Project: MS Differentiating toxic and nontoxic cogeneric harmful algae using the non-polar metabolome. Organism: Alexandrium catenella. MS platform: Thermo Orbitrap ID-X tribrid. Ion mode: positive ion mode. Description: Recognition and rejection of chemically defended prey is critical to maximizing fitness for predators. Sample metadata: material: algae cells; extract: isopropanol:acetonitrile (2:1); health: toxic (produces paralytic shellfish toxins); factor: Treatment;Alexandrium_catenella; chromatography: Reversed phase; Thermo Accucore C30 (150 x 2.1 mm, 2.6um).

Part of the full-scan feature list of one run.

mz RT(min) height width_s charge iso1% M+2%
515.392 2.52 7.9e5 3 - - -
714.471 2.52 7.5e5 3 1 47 -
658.450 2.52 7.5e5 3 3 100 -
554.390 2.52 7.4e5 3 2 61 -
429.405 2.52 6.6e5 8 - - -
473.431 2.52 6.5e5 8 1 29 -
784.476 2.52 5.7e5 2 - - -
673.125 2.52 5.6e5 4 3 115 -
978.657 2.53 1.8e6 4 2 111 -
1046.720 2.53 1.3e6 3 1 53 -
1050.751 2.53 6.5e5 3 1 39 -
852.656 2.53 5.7e5 3 1 59 -
852.620 2.54 3.5e6 3 1 52 15
956.644 2.54 2.3e6 4 2 126 -
780.541 2.54 1.6e6 3 1 54 -
836.544 2.54 1.6e6 9 1 53 36
816.562 2.54 1.2e6 3 1 44 -
742.583 2.54 9.8e5 3 1 39 50
656.458 2.54 8.6e5 4 2 71 -
532.377 2.54 8.0e5 3 2 42 -
936.575 2.54 7.5e5 6 1 61 26
1002.694 2.55 1.8e6 3 1 58 21
471.366 2.55 1.0e6 4 - - -
1006.725 2.55 9.2e5 3 1 47 -
494.442 2.55 8.4e5 3 - - -
643.774 2.55 6.2e5 3 3 133 -
790.583 2.55 5.9e5 5 1 65 -
934.631 2.56 3.0e6 4 2 107 -
608.473 2.56 8.3e5 3 - - -
912.618 2.57 4.2e6 4 2 83 -
958.667 2.57 2.2e6 3 1 60 18
962.699 2.57 1.1e6 3 1 64 -
522.437 2.57 8.7e5 3 - - -
450.415 2.57 7.3e5 3 - - -
830.578 2.57 4.1e6 5 1 59 -
422.384 2.57 3.1e6 4 1 25 -
312.326 2.57 2.6e6 4 1 25 -
891.608 2.57 2.2e6 6 1 24 -
914.641 2.57 2.0e6 3 1 58 18
918.673 2.57 1.5e6 3 1 40 -
405.357 2.57 1.2e6 3 1 20 -
522.204 2.57 6.6e5 3 1 36 -
802.477 2.57 6.1e5 3 1 62 -
926.636 2.58 1.7e6 4 1 63 23
583.415 2.58 1.6e6 7 - - -
834.610 2.58 8.6e5 6 1 76 -
427.339 2.58 8.5e5 4 - - -
972.549 2.58 7.8e5 4 - - -
700.455 2.58 7.6e5 3 1 33 -
954.517 2.58 6.9e5 4 - - -
824.526 2.58 6.8e5 10 - - -
728.568 2.59 3.4e6 3 1 35 11
1875.071 2.59 3.2e6 3 1 134 87
834.600 2.59 1.5e6 4 1 43 29
892.110 2.59 7.6e5 5 2 69 -
1880.026 2.59 7.0e5 3 1 128 71
605.420 2.59 5.7e5 4 - - -
890.605 2.60 5.3e6 6 2 70 -
848.588 2.60 3.6e6 4 - - -
974.584 2.60 3.1e6 4 1 50 -
766.526 2.60 2.8e6 3 1 50 15
822.529 2.60 2.0e6 9 - - -
870.615 2.60 2.0e6 3 1 56 16
874.647 2.60 1.9e6 3 1 50 27
830.563 2.60 1.8e6 2 1 40 -
776.568 2.60 1.3e6 4 1 52 -
361.331 2.60 1.2e6 4 - - -
922.560 2.60 1.1e6 9 - - -
813.536 2.60 8.8e5 3 1 38 -
792.563 2.60 8.1e5 3 1 42 -
656.531 2.60 6.5e5 3 1 32 -
868.592 2.61 5.2e6 4 2 84 -
846.578 2.61 4.6e6 4 2 95 -
378.358 2.61 1.8e6 3 1 30 -
826.589 2.61 1.6e6 3 1 52 -
546.437 2.61 1.2e6 4 1 42 -
756.562 2.61 7.6e5 4 1 38 -
740.568 2.61 7.1e5 4 1 54 -
1188.819 2.61 6.9e5 3 1 74 -
896.556 2.61 6.8e5 4 - - -
828.548 2.61 6.2e5 3 1 51 -
803.551 2.61 5.7e5 3 - - -
806.557 2.62 1.4e6 3 1 66 -
749.797 2.62 7.4e5 2 - - -
856.578 2.62 6.3e5 4 1 55 -
406.389 2.62 5.9e5 3 - - -
831.545 2.62 5.8e5 4 - - -
843.558 2.63 1.4e6 3 1 55 -
762.552 2.63 1.3e6 4 1 69 -
478.410 2.63 1.3e6 3 - - -
1144.793 2.63 9.5e5 3 1 78 -
414.442 2.63 9.0e5 3 1 38 -
386.411 2.63 8.4e5 3 - - -
612.505 2.63 7.8e5 3 1 45 -
1675.123 2.63 7.5e5 2 1 62 -
581.414 2.63 5.9e5 3 - - -
824.566 2.64 5.1e6 4 2 110 -
826.604 2.64 3.8e6 4 1 54 14
802.553 2.64 3.7e6 4 2 103 -
363.335 2.64 3.7e6 3 1 20 -
786.594 2.64 2.2e6 2 1 48 -
703.680 2.64 2.1e6 3 1 46 -
782.563 2.64 1.5e6 3 1 31 -
385.390 2.64 1.4e6 3 1 25 -
413.266 2.64 1.3e6 3 - - -
455.334 2.64 1.2e6 3 1 25 -
753.612 2.64 1.1e6 3 1 37 -
342.350 2.64 9.9e5 3 - - -
936.570 2.64 7.3e5 4 - - -
806.534 2.64 6.5e5 2 1 79 -
791.549 2.64 5.6e5 3 1 29 -
854.635 2.65 2.5e6 3 1 55 15
704.510 2.65 2.2e6 3 1 39 -
738.537 2.65 7.9e5 3 - - -
702.214 2.65 7.9e5 3 - - -
818.578 2.66 2.4e6 4 1 42 -
823.532 2.66 1.2e6 9 1 24 -
742.568 2.66 1.0e6 3 1 47 70
1884.057 2.66 7.7e5 5 - - -
744.599 2.66 7.0e5 3 1 51 -
923.563 2.66 6.8e5 6 - - -
974.564 2.66 6.7e5 6 - - -
976.599 2.67 2.7e6 4 1 80 17
878.672 2.67 2.0e6 4 1 57 15
868.570 2.67 1.9e6 5 1 75 46
728.510 2.67 1.8e6 3 1 31 -
816.562 2.67 1.1e6 5 1 46 -
1100.767 2.67 1.1e6 4 1 54 22
1104.798 2.67 5.9e5 4 - - -
1709.012 2.68 2.3e6 3 1 100 48
781.543 2.68 1.0e6 6 2 55 -
970.698 2.68 8.5e5 4 1 83 -
1018.646 2.68 8.0e5 3 1 75 -
1543.046 2.68 7.2e5 3 1 76 47
860.625 2.68 6.4e5 4 1 79 -
1587.071 2.68 6.4e5 6 1 70 52
834.610 2.68 6.1e5 3 - - -
882.550 2.68 5.6e5 7 1 43 -
726.552 2.68 4.0e6 4 1 48 -
884.565 2.68 1.1e6 4 1 52 -
607.436 2.68 8.7e5 4 1 39 -
173.448 2.68 7.0e5 6 - - -
718.547 2.68 6.4e5 4 1 49 -
1499.019 2.68 6.4e5 4 1 83 49
368.425 2.69 5.0e6 4 1 28 6
780.540 2.69 2.5e6 6 2 97 -
900.599 2.69 1.3e6 5 1 64 -
902.509 2.69 1.0e6 3 1 49 -
698.542 2.69 9.1e5 4 1 63 -
1060.772 2.69 9.1e5 3 1 59 -
1885.061 2.69 8.2e5 4 1 80 -
896.646 2.69 6.5e5 3 1 56 -
524.452 2.69 6.5e5 3 - - -
748.536 2.70 3.2e6 3 1 39 13
628.478 2.70 2.7e6 4 1 37 11
1056.741 2.70 1.8e6 4 1 51 -
593.442 2.70 7.4e5 4 - - -
515.394 2.70 7.2e5 3 - - -
612.484 2.70 6.8e5 3 1 32 -
800.567 2.71 4.5e6 3 1 49 -
436.342 2.71 3.7e6 3 1 26 -
416.373 2.71 3.7e6 4 1 27 -
792.541 2.71 2.9e6 3 1 43 -
583.415 2.71 2.5e6 4 1 56 14
730.583 2.71 2.3e6 4 1 42 -
758.526 2.71 2.2e6 4 2 109 -
656.510 2.71 1.7e6 3 1 43 -
478.389 2.71 1.5e6 3 1 27 -
698.557 2.71 8.7e5 3 1 51 -
492.405 2.71 8.7e5 3 1 41 -
654.515 2.71 8.5e5 3 - - -
458.420 2.71 8.1e5 4 1 29 -
480.426 2.71 6.7e5 3 - - -
712.572 2.71 5.7e5 3 1 52 -
413.266 2.72 3.0e6 3 1 28 -
393.298 2.72 2.5e6 4 1 24 -
736.513 2.72 2.0e6 4 2 97 -
1016.746 2.72 1.1e6 3 1 76 -
714.500 2.72 1.0e6 4 2 89 -
633.434 2.72 1.0e6 4 1 44 -
724.557 2.72 6.3e5 4 - - -
279.159 2.72 6.2e5 4 - - -
1012.714 2.73 1.8e6 3 1 53 20
434.384 2.73 8.1e5 3 1 26 -
742.583 2.73 7.6e5 4 1 51 -
1014.686 2.73 6.5e5 4 2 114 -
978.667 2.73 5.7e5 3 1 79 -
760.647 2.74 4.6e6 3 1 44 -
381.298 2.74 3.9e6 2 1 19 -
746.596 2.74 2.8e6 2 - - -
708.416 2.74 2.7e6 3 1 44 -
666.369 2.74 2.4e6 3 1 34 -
722.431 2.74 2.2e6 3 1 46 -
741.640 2.74 1.7e6 3 - - -
792.518 2.74 1.5e6 4 1 47 32
759.651 2.74 1.4e6 2 - - -
764.606 2.74 1.4e6 2 - - -
402.339 2.74 1.3e6 3 - - -
388.342 2.74 9.9e5 6 1 27 -
730.526 2.74 9.2e5 3 1 47 -
692.487 2.74 8.7e5 6 2 71 -
770.668 2.74 8.6e5 2 1 48 -
610.489 2.74 7.2e5 3 - - -
788.678 2.74 7.1e5 2 1 49 -
625.425 2.74 5.9e5 4 - - -
714.552 2.75 2.7e6 3 1 43 13
621.311 2.75 2.5e6 3 1 34 -
643.293 2.75 2.3e6 3 - - -
578.445 2.75 2.0e6 3 1 39 -
396.347 2.75 1.8e6 3 1 26 -
702.552 2.75 1.7e6 4 1 34 -
739.606 2.75 1.5e6 2 - - -
772.500 2.75 1.2e6 4 1 49 -
359.316 2.75 9.4e5 3 - - -
764.568 2.75 8.8e5 3 1 56 -
952.651 2.75 7.6e5 10 - - -
647.449 2.75 7.0e5 7 - - -
376.342 2.75 6.7e5 2 - - -
259.190 2.75 6.6e5 10 - - -
984.677 2.75 6.5e5 7 1 63 -
758.578 2.75 5.9e5 4 - - -
341.305 2.75 5.6e5 3 - - -
968.688 2.76 1.6e6 3 1 60 -
1150.794 2.76 1.3e6 3 1 85 42
972.719 2.76 1.1e6 4 1 74 -
904.524 2.76 9.1e5 4 1 67 -
850.604 2.76 7.0e5 4 1 70 -
732.541 2.77 5.0e6 3 1 52 12
850.560 2.77 2.6e6 4 1 55 34
992.673 2.77 8.3e5 6 2 112 -
566.463 2.77 6.0e5 3 - - -
854.578 2.78 2.4e6 3 1 68 23
970.660 2.78 1.9e6 5 1 65 -
868.593 2.78 1.4e6 4 1 84 -
173.449 2.78 1.0e6 9 - - -
805.429 2.78 7.8e5 6 1 36 -
919.590 2.78 6.4e5 5 1 77 -
740.487 2.78 6.1e5 3 - - -
1555.921 2.79 4.8e6 4 1 114 59
331.227 2.79 4.3e6 3 1 25 -
1741.050 2.79 3.1e6 3 1 122 85
767.474 2.79 2.0e6 3 1 57 -
886.583 2.79 1.5e6 6 1 64 -
971.161 2.79 8.6e5 5 2 143 -
880.687 2.79 3.1e6 3 1 41 13
977.593 2.79 2.0e6 3 - - -
1520.944 2.79 2.0e6 2 1 82 27
811.511 2.79 1.7e6 4 1 34 -
804.562 2.79 1.4e6 5 1 64 -
949.650 2.79 1.4e6 4 - - -
848.625 2.79 9.6e5 4 1 57 -
878.635 2.79 9.2e5 4 1 69 -
815.540 2.79 6.1e5 4 - - -
642.494 2.79 6.1e5 6 1 65 -
956.682 2.80 3.6e6 4 1 61 29
810.496 2.80 1.7e6 5 1 31 21
794.556 2.80 1.5e6 3 1 44 -
173.448 2.80 1.0e6 4 - - -
854.508 2.80 8.1e5 3 - - -
756.541 2.80 8.0e5 3 - - -
790.582 2.80 7.7e5 4 - - -
728.568 2.81 3.6e6 4 1 38 10
928.693 2.81 1.8e6 3 1 42 -
979.539 2.81 1.2e6 4 1 62 -
924.662 2.81 1.1e6 3 1 61 31
844.593 2.81 9.4e5 4 - - -
757.545 2.81 7.3e5 3 - - -
955.670 2.81 6.8e5 13 - - -
759.433 2.81 5.6e5 4 - - -
786.551 2.82 5.0e6 4 1 50 -
416.373 2.82 2.5e6 4 - - -
948.647 2.82 2.3e6 3 2 72 -
598.468 2.82 1.7e6 4 1 40 16
636.505 2.82 6.1e5 2 - - -
904.620 2.83 2.8e6 4 2 106 -
926.634 2.83 2.7e6 3 2 99 -
436.342 2.83 1.8e6 3 1 27 -
894.667 2.83 1.3e6 4 1 67 24
934.640 2.83 1.2e6 3 1 67 -
950.584 2.83 9.2e5 3 1 65 -
864.575 2.84 1.7e6 6 1 60 -
866.614 2.84 5.8e5 3 1 71 -
882.607 2.85 2.4e6 4 2 98 -
874.640 2.85 1.5e6 3 - - -
734.557 2.85 1.2e6 3 1 59 -
880.636 2.85 9.2e5 3 - - -
596.223 2.85 7.9e5 2 1 25 -
774.516 2.85 7.9e5 4 1 70 -
550.468 2.85 6.7e5 3 - - -
740.567 2.85 5.9e5 3 - - -
884.667 2.86 1.6e6 3 1 51 -
588.484 2.86 1.2e6 3 1 25 -
823.532 2.86 1.0e6 3 - - -
954.667 2.86 9.3e5 15 - - -
850.583 2.86 8.7e5 4 1 75 50
762.552 2.86 8.5e5 4 1 61 -
898.662 2.86 6.1e5 6 1 63 -
940.651 2.86 5.8e5 4 1 57 -
858.609 2.86 5.7e5 7 1 61 -
868.651 2.87 4.3e6 4 1 55 13
1745.080 2.87 3.7e6 3 1 110 68
750.552 2.87 3.3e6 3 1 35 13
1004.630 2.87 2.9e6 5 1 71 26
988.664 2.87 2.8e6 5 1 58 28
607.436 2.87 2.0e6 3 1 39 -
860.594 2.87 1.9e6 4 1 44 -
574.468 2.87 1.6e6 3 1 29 -
769.489 2.87 1.1e6 3 1 39 -
1585.080 2.87 9.8e5 3 1 74 48
856.594 2.87 8.3e5 4 1 55 -
635.467 2.87 8.1e5 4 - - -
1183.914 2.87 6.7e5 2 - - -
636.471 2.87 5.7e5 4 - - -
1761.627 2.87 5.6e5 4 - - -
1935.165 2.88 5.1e6 3 1 114 92
1554.997 2.88 2.3e6 3 1 97 51
1568.053 2.88 2.3e6 3 1 125 51
333.242 2.88 1.3e6 3 1 30 -
340.357 2.89 3.7e6 4 1 23 -
1559.952 2.89 1.2e6 4 1 104 54
173.449 2.89 9.8e5 4 - - -
1761.125 2.89 7.4e5 3 - - -
609.487 2.89 6.2e5 4 1 51 -
905.574 2.90 2.3e6 3 1 71 10
744.541 2.90 1.7e6 4 1 58 -
868.678 2.90 1.6e6 4 - - -
840.641 2.90 1.6e6 4 1 77 13
888.599 2.90 1.4e6 6 - - -
676.491 2.90 1.0e6 4 1 36 25
766.583 2.90 8.8e5 5 1 38 -
636.520 2.90 6.4e5 3 1 48 -
437.483 2.91 3.0e6 4 1 30 -
850.560 2.91 3.0e6 6 1 61 37
861.096 2.91 2.4e6 7 1 26 -
824.523 2.91 1.9e6 3 1 51 10
1046.678 2.91 7.2e5 4 - - -
988.599 2.91 5.8e5 3 1 59 -
595.460 2.91 5.6e5 5 - - -
788.567 2.91 4.9e6 3 1 45 6
880.651 2.91 4.4e6 3 1 56 18
776.568 2.91 1.7e6 3 1 56 14
975.668 2.91 1.4e6 4 - - -
878.635 2.91 8.6e5 4 1 58 -
838.581 2.92 3.1e6 4 2 87 -
830.578 2.92 2.0e6 4 1 56 -
1000.599 2.92 1.1e6 3 1 89 57
1172.824 2.92 7.8e5 3 - - -
816.569 2.93 3.4e6 4 2 71 -
772.573 2.93 2.1e6 4 1 60 18
952.600 2.93 1.1e6 3 1 47 -
436.342 2.93 1.1e6 4 1 27 -
416.373 2.93 7.7e5 7 - - -
952.687 2.94 1.6e6 4 1 55 -
875.636 2.95 3.2e6 3 1 48 15
759.661 2.95 1.2e6 6 1 58 -
506.442 2.95 1.2e6 3 1 37 -
1128.798 2.95 1.1e6 3 1 59 19
932.602 2.95 7.0e5 3 1 53 -
794.555 2.96 2.9e6 6 2 86 -
391.366 2.96 2.2e6 3 1 24 -
796.615 2.96 2.2e6 3 1 45 14
710.578 2.96 1.2e6 3 1 46 -
759.743 2.96 1.1e6 3 1 56 18
894.667 2.96 9.5e5 4 1 69 -
414.442 2.97 1.2e6 5 1 30 -
413.421 2.97 1.0e6 5 1 30 -
846.609 2.98 2.9e6 4 1 48 16
788.531 2.98 1.8e6 4 1 43 -
871.620 2.98 1.3e6 4 1 53 -
896.682 2.98 1.1e6 6 1 70 24
442.473 2.98 9.3e5 5 1 31 -
726.552 2.98 8.0e5 6 1 46 -
1088.803 2.99 6.9e5 3 1 56 -
832.594 3.00 3.3e6 6 - - -
772.542 3.00 2.5e6 6 2 63 -
720.541 3.00 2.3e6 4 1 35 9
852.598 3.00 8.6e5 4 1 44 -
1607.028 3.01 5.3e6 3 1 113 62
1611.984 3.01 3.1e6 3 1 101 62
600.484 3.01 2.1e6 3 1 41 -
633.451 3.01 1.9e6 3 1 46 12
706.719 3.01 1.8e6 4 1 48 -
1163.881 3.01 1.8e6 3 1 88 46
1084.772 3.01 1.2e6 6 1 60 23
838.527 3.01 9.6e5 3 1 51 -
331.227 3.01 6.1e5 4 - - -
801.553 3.02 4.0e6 3 1 51 10
771.589 3.02 3.3e6 3 1 51 -
1002.615 3.02 2.6e6 4 1 61 27
752.567 3.02 2.1e6 3 1 51 -
750.529 3.02 1.5e6 8 2 71 -
670.526 3.02 1.1e6 4 1 61 -
839.542 3.02 1.1e6 3 - - -
896.624 3.02 1.0e6 3 1 54 -
882.609 3.02 9.9e5 3 1 54 74
1751.052 3.02 9.4e5 3 1 91 60
732.541 3.02 8.8e5 3 1 60 -
795.504 3.02 6.8e5 4 - - -
829.584 3.02 6.4e5 4 1 72 -
736.573 3.02 4.6e6 4 1 46 9
